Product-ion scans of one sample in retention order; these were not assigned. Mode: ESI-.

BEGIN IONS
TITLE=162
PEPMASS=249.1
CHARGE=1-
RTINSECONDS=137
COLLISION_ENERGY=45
114.6 58
142.6 59
162.5 60
172.7 73
190.7 61
194.0 57
200.0 52
246.4 65
249.1 100
END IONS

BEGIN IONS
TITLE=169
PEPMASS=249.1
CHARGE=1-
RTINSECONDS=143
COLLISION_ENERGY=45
101.4 93
134.7 100
142.4 90
151.0 93
161.9 84
173.0 82
209.2 94
END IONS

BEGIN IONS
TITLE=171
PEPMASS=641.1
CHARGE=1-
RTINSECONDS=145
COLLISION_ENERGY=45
136.0 86
142.3 77
155.7 78
176.4 79
191.5 84
216.7 77
216.8 82
227.8 94
267.8 83
269.6 100
288.2 85
320.6 81
415.4 83
428.0 86
END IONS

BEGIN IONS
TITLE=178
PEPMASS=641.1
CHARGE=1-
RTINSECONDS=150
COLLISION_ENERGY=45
100.1 87
123.2 76
125.0 76
133.9 100
154.0 89
166.2 87
170.3 80
177.9 89
214.3 86
266.4 89
286.2 97
312.6 77
331.8 79
351.1 81
354.0 79
433.2 75
494.1 83
615.4 75
END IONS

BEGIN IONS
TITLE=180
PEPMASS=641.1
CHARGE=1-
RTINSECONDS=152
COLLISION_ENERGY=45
109.4 80
113.0 75
117.3 79
139.1 78
168.2 83
172.5 77
176.9 85
211.3 89
212.0 77
219.3 100
223.9 79
265.2 80
330.1 76
334.5 75
346.3 85
543.4 82
END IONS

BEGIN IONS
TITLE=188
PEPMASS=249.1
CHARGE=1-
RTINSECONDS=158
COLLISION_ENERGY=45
103.4 83
112.5 80
113.2 78
117.1 80
120.3 81
127.3 63
129.3 68
141.3 68
154.1 84
178.9 77
189.6 100
220.6 68
229.7 76
END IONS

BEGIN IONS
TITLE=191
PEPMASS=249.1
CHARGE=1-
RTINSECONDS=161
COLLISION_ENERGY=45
109.6 67
127.1 87
131.0 74
144.1 70
153.2 74
184.1 95
184.7 84
199.7 87
249.1 100
END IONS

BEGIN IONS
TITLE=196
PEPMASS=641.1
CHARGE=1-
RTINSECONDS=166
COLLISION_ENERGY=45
100.9 92
106.4 83
110.8 87
181.4 76
199.0 97
232.1 77
248.4 76
250.7 95
254.3 96
345.1 86
376.7 87
398.8 87
429.2 90
473.3 92
628.8 100
END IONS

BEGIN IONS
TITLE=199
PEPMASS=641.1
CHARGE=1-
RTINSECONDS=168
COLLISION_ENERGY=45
109.3 82
117.2 74
117.6 76
120.2 84
122.0 80
135.4 92
164.9 66
176.6 77
237.1 73
244.2 77
309.9 70
330.3 85
349.4 70
453.7 78
487.3 100
530.6 76
587.6 73
END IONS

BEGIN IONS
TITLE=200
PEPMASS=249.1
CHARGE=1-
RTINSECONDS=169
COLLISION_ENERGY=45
100.7 77
114.5 73
124.5 80
137.4 94
139.1 74
165.5 100
189.7 85
208.6 78
END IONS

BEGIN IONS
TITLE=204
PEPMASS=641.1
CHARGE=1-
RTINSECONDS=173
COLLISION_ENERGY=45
106.1 91
110.9 82
115.7 72
137.6 93
172.4 96
267.8 73
267.9 76
269.8 80
277.3 95
302.9 79
366.4 89
387.6 87
498.2 86
584.1 100
END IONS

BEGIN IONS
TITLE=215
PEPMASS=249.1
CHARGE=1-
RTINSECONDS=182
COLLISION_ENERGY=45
106.4 76
116.8 67
117.0 100
130.0 86
138.6 82
142.4 71
149.3 81
152.3 82
160.8 71
171.5 79
176.6 87
179.9 68
190.6 65
220.4 80
226.0 77
END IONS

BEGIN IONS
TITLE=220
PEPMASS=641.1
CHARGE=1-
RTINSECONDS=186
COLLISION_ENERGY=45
108.5 92
110.3 88
111.4 75
114.5 76
138.9 86
144.8 82
148.9 92
157.8 87
164.5 78
168.7 84
184.6 82
190.7 83
203.1 98
203.1 77
323.5 83
323.7 81
336.0 100
376.9 87
END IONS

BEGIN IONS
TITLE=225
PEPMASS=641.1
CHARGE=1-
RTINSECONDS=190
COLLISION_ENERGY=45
102.0 78
102.2 84
122.8 85
124.1 86
142.6 91
152.9 100
167.6 90
205.4 77
252.5 82
265.0 76
357.8 88
372.5 80
373.4 79
382.5 86
531.2 84
536.4 83
END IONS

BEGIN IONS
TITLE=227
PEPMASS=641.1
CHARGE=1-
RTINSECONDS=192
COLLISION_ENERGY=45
108.4 77
134.2 75
137.8 72
142.5 83
143.1 78
166.8 70
206.1 81
233.7 75
255.4 96
298.6 75
309.6 78
394.3 76
398.3 84
490.0 100
502.2 79
END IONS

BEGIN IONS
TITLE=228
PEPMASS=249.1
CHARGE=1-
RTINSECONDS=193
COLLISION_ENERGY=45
100.1 79
108.2 81
110.6 85
112.6 90
115.0 90
123.9 79
133.2 96
136.1 80
163.8 100
176.5 78
176.6 87
END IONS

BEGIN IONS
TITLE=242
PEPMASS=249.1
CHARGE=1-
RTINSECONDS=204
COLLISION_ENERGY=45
102.0 100
103.2 75
107.5 73
108.0 85
127.8 76
157.5 81
192.9 78
END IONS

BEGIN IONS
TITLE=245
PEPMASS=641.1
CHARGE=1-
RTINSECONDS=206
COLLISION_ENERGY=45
105.5 77
106.4 74
113.2 68
118.6 80
120.2 81
146.9 80
173.0 74
227.6 84
250.0 70
261.7 80
276.3 100
301.7 76
333.0 83
429.0 92
478.0 75
565.6 77
599.5 87
608.2 87
END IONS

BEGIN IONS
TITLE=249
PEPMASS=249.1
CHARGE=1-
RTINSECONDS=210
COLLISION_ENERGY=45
100.4 84
100.6 79
101.1 80
101.3 79
102.2 82
102.8 88
122.0 88
134.6 85
139.1 87
222.7 100
235.7 91
END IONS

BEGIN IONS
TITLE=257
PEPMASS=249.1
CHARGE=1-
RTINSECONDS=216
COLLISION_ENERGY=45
100.3 92
109.3 83
111.5 91
117.4 69
138.1 69
165.3 77
199.4 79
204.7 73
216.2 100
237.6 72
END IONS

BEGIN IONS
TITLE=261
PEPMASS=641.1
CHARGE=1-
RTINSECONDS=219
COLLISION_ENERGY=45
110.6 82
113.6 77
235.6 74
261.2 100
288.3 91
291.9 84
308.3 83
342.5 81
581.7 77
611.5 90
622.3 73
636.9 85
END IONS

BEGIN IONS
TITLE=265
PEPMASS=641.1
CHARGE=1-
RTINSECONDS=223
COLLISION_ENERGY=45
102.2 84
109.6 85
123.2 81
135.3 91
148.3 87
155.6 82
162.5 78
162.9 93
172.2 97
177.1 82
193.3 89
193.8 86
306.1 87
397.2 100
406.7 96
458.9 85
522.4 81
635.8 84
END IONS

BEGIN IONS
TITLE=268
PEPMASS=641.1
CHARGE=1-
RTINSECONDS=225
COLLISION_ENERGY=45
125.5 75
128.2 74
180.0 90
184.3 100
205.7 84
235.3 75
256.5 72
322.2 91
365.1 84
395.9 97
446.0 79
468.9 86
499.5 88
609.2 94
END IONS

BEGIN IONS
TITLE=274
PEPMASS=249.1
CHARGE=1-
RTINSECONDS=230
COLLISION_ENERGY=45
104.6 47
148.1 45
157.7 48
163.8 49
189.5 48
193.8 55
207.6 50
234.2 45
249.1 100
END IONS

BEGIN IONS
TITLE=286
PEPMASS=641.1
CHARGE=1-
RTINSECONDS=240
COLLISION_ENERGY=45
101.0 84
118.9 80
125.6 90
136.1 81
201.0 80
236.0 100
258.2 100
276.3 88
277.7 87
378.0 72
434.7 94
631.5 75
END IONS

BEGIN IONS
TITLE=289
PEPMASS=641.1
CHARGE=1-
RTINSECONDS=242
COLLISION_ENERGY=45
121.9 97
127.4 90
140.2 92
141.8 100
146.0 96
148.0 78
166.3 85
169.3 85
193.8 96
317.4 90
390.1 85
413.3 100
455.2 92
END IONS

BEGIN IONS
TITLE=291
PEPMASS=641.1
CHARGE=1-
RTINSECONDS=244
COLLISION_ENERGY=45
161.4 82
163.4 67
171.1 69
221.1 82
290.1 88
312.5 100
313.0 75
459.7 93
587.3 77
598.6 65
END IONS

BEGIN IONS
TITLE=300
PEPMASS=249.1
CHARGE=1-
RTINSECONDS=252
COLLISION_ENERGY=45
112.7 98
118.3 84
141.1 95
145.5 84
159.5 100
184.0 85
END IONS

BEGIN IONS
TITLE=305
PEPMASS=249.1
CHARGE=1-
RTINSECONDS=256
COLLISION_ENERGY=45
106.5 85
115.8 91
119.5 79
123.0 84
139.6 99
152.9 81
177.0 100
END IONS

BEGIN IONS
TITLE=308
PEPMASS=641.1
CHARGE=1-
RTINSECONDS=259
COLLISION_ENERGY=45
106.5 66
122.1 100
135.4 70
157.8 77
159.0 78
163.7 68
180.8 84
236.4 70
270.4 84
284.3 68
326.5 75
388.4 68
417.4 78
482.4 84
497.1 71
END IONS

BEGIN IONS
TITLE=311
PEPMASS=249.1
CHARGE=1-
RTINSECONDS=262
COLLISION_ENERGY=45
102.1 100
102.9 72
144.3 91
191.7 83
206.1 95
231.4 68
END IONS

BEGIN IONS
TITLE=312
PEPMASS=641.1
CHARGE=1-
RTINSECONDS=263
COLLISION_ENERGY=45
107.9 79
117.2 82
130.2 76
218.4 100
219.4 87
247.9 89
271.5 82
277.1 72
315.3 76
END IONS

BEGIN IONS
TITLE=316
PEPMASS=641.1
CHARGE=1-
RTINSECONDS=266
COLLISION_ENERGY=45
104.3 79
105.5 83
116.3 85
167.4 81
188.1 83
189.7 80
215.5 75
226.6 100
329.3 89
340.0 82
353.6 97
461.1 79
527.7 90
543.1 84
END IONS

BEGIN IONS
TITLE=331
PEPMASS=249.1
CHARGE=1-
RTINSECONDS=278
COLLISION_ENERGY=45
109.5 59
132.3 61
179.7 64
209.6 66
249.1 100
END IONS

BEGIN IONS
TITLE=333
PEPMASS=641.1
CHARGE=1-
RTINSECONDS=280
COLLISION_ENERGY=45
100.8 91
103.2 86
103.4 93
112.2 86
122.1 85
140.9 79
155.7 80
182.4 95
189.8 86
256.9 94
296.6 77
325.3 86
474.3 100
490.4 74
514.0 88
588.8 99
END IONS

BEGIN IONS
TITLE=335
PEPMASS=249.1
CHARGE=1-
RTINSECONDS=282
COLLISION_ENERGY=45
114.5 80
120.0 100
177.2 92
194.0 84
200.1 86
END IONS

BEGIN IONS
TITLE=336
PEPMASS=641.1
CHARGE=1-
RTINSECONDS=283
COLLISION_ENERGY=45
100.6 67
111.6 61
113.1 73
115.5 56
121.1 70
127.9 61
131.9 66
136.4 68
166.0 65
195.2 60
195.5 67
200.8 65
206.8 87
228.9 61
245.2 90
249.6 92
336.0 100
390.0 63
END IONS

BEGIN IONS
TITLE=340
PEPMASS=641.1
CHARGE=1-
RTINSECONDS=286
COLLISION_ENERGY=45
148.2 86
153.5 92
301.3 97
357.4 100
END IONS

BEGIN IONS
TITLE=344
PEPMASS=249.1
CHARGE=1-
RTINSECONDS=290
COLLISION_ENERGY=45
130.8 100
135.9 86
135.9 87
137.3 83
140.2 81
146.5 78
173.1 85
191.3 93
193.7 78
219.5 86
230.8 98
END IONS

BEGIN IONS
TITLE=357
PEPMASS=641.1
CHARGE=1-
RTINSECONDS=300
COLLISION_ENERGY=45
100.9 100
188.2 83
205.2 86
309.3 70
364.3 79
391.2 84
418.9 79
490.0 81
516.3 96
516.7 82
533.3 74
555.1 69
555.5 73
END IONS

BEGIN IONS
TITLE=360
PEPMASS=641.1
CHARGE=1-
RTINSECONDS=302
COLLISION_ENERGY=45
107.3 73
109.6 71
134.7 72
136.7 84
137.8 90
157.1 77
183.9 73
240.6 100
263.4 84
275.6 77
533.9 88
598.1 82
END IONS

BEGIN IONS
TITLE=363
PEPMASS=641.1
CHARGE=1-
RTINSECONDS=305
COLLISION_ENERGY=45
149.9 100
179.0 63
203.5 68
203.8 81
219.8 73
256.8 98
259.0 73
264.5 81
366.7 81
404.5 84
END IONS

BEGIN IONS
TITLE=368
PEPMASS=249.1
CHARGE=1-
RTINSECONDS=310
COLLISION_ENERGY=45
117.0 86
130.4 86
202.1 100
241.7 93
END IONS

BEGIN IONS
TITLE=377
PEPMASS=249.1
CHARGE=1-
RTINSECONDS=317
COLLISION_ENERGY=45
101.0 31
104.2 35
107.5 42
114.2 45
115.3 37
115.6 40
125.3 34
142.1 35
145.3 34
158.5 37
163.1 40
172.5 41
184.7 33
211.0 39
249.2 100
END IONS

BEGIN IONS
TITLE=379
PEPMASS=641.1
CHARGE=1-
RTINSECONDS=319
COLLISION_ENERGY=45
102.2 70
116.7 68
131.4 73
157.0 75
160.6 67
162.8 70
181.7 82
194.2 73
221.9 83
252.8 65
265.1 68
299.7 76
323.7 78
329.9 64
331.7 70
404.4 72
476.4 86
543.0 100
END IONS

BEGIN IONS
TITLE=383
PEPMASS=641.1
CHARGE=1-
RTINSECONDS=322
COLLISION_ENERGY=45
110.3 94
137.6 78
143.6 73
174.6 73
203.6 99
208.7 87
212.0 94
239.4 83
247.2 80
280.1 100
422.9 85
523.2 67
523.3 71
623.4 76
END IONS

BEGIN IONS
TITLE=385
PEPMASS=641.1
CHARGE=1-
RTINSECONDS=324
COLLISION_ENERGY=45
214.8 100
216.3 81
247.0 82
342.4 77
END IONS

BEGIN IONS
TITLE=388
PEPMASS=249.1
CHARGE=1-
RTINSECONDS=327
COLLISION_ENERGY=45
104.3 84
108.5 91
120.4 94
120.7 82
122.5 100
127.2 75
145.2 78
168.0 92
194.1 89
END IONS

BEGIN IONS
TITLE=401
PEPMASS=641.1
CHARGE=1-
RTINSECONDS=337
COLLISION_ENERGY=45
106.1 79
109.3 94
110.6 89
124.3 93
145.0 100
150.5 80
214.2 89
254.3 87
257.6 94
311.7 93
333.4 91
346.0 84
350.4 91
464.4 95
572.8 88
END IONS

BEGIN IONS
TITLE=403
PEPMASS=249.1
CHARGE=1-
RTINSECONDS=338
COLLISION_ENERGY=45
115.4 84
126.3 99
142.6 84
146.1 100
147.4 81
147.5 95
147.8 88
153.4 85
162.5 79
164.0 75
165.0 84
176.5 66
191.5 83
215.3 85
224.7 80
241.5 79
END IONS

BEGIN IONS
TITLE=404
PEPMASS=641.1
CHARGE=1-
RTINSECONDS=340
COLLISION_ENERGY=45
112.2 82
114.6 83
137.6 80
138.0 91
150.7 79
161.1 91
195.7 98
196.5 73
198.3 92
202.9 100
336.4 88
353.1 75
387.2 75
467.6 96
END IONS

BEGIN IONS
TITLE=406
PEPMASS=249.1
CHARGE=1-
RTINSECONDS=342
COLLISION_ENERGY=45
109.2 83
109.8 84
131.0 100
187.2 80
204.9 91
241.3 93
241.9 100
END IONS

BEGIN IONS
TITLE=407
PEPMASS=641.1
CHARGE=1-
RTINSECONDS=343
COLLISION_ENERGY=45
121.8 79
139.6 83
144.9 81
150.4 100
162.0 81
174.0 86
219.7 94
251.3 84
325.9 98
352.2 91
376.8 89
393.9 84
405.2 87
499.2 100
561.7 85
END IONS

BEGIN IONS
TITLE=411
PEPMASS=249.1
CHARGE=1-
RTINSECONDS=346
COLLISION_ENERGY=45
108.4 75
114.0 100
127.6 76
136.1 81
158.1 82
174.9 84
202.9 98
232.3 72
233.7 74
246.4 82
END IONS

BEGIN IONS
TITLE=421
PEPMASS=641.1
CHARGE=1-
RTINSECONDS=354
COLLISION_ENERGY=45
104.3 88
109.7 67
112.0 64
117.3 78
213.0 77
228.6 76
287.7 80
301.4 100
312.8 81
346.2 75
478.2 73
509.1 85
558.1 74
END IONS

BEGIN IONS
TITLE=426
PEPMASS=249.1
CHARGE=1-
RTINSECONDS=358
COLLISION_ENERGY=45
102.7 66
113.6 66
115.3 88
118.6 88
125.9 78
127.8 76
128.8 75
133.4 74
160.8 75
181.8 71
184.0 100
191.9 72
205.9 79
222.3 79
238.0 79
END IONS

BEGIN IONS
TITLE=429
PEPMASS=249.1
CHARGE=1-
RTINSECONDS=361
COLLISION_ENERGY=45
100.1 100
110.2 88
136.8 70
146.5 77
190.9 72
192.3 72
END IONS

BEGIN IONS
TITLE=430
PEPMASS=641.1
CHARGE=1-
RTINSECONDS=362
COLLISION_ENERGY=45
111.7 77
124.5 78
145.8 92
156.5 100
166.5 89
194.4 88
267.3 81
269.4 86
397.3 85
427.1 92
633.7 89
END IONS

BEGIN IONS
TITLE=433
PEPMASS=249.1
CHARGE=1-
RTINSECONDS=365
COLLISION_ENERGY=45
101.8 74
110.3 72
122.8 67
130.3 75
133.1 80
158.2 68
180.2 81
185.3 97
194.5 76
209.9 75
241.6 71
249.1 100
END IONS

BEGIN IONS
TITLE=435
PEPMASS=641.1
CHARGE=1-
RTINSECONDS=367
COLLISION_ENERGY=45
100.3 82
112.9 77
113.2 94
123.9 93
141.0 90
183.2 92
202.5 86
212.6 93
218.5 80
231.7 89
247.5 91
269.7 90
315.8 90
434.1 88
543.1 100
591.5 92
618.4 81
638.4 74
END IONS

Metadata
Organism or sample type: Hevea confusa
Mass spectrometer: Thermo LTQ XL
Study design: Latex lipidomes of six Hevea species and varieties were compared to find lipid differences that may underlie latex properties. H. brasiliensis was compared with related Hevea species, using three biological replicates per sample.
Run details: material: latex; method: negative mode, reversed phase C18; species: H. confusa; sample source: Latex; chromatography: Reversed phase; CERI L-column3 C18 Metal-Free column (100 x 2mm, 2µm)
Study: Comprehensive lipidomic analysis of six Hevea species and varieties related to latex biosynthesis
